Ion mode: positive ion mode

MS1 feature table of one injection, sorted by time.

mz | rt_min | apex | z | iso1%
208.070 | 3.97 | 1.1e2 | - | -
224.070 | 3.97 | 9.6e1 | - | -
635.165 | 3.97 | 5.7e1 | - | -
175.041 | 3.97 | 4.7e1 | - | -
189.130 | 4.00 | 4.1e1 | - | -
149.097 | 4.02 | 4.4e1 | - | -
977.391 | 4.03 | 3.8e1 | - | -
379.098 | 4.06 | 7.6e1 | - | -
757.215 | 4.11 | 4.6e1 | - | -
141.960 | 4.12 | 8.1e1 | - | -
154.989 | 4.12 | 3.1e1 | - | -
102.014 | 4.14 | 4.7e1 | - | -
1344.361 | 4.16 | 9.3e1 | 1 | 55
207.065 | 4.17 | 6.5e1 | 1 | 11
353.173 | 4.19 | 3.1e1 | - | -
484.186 | 4.21 | 5.9e1 | - | -
110.019 | 4.21 | 3.2e1 | - | -
154.988 | 4.22 | 4.0e1 | - | -
648.084 | 4.26 | 5.2e1 | - | -
325.052 | 4.26 | 4.1e1 | - | -
162.058 | 4.26 | 3.3e1 | - | -
231.051 | 4.27 | 4.1e1 | - | -
340.158 | 4.28 | 6.0e1 | - | -
127.042 | 4.28 | 4.5e1 | - | -
376.044 | 4.28 | 3.8e1 | - | -
417.068 | 4.28 | 3.1e1 | - | -
625.185 | 4.33 | 3.2e1 | - | -
235.623 | 4.34 | 1.0e2 | - | -
237.195 | 4.34 | 8.7e1 | - | -
111.981 | 4.34 | 3.2e1 | - | -
575.174 | 4.35 | 7.2e1 | 1 | 44
741.228 | 4.35 | 3.3e1 | - | -
143.040 | 4.35 | 3.2e1 | - | -
315.139 | 4.39 | 3.6e1 | - | -
443.297 | 4.40 | 1.1e2 | 1 | 31
154.992 | 4.40 | 4.3e1 | - | -
102.016 | 4.41 | 4.9e1 | - | -
186.959 | 4.42 | 7.4e1 | - | -
512.206 | 4.42 | 5.2e1 | - | -
208.083 | 4.46 | 1.0e2 | - | -
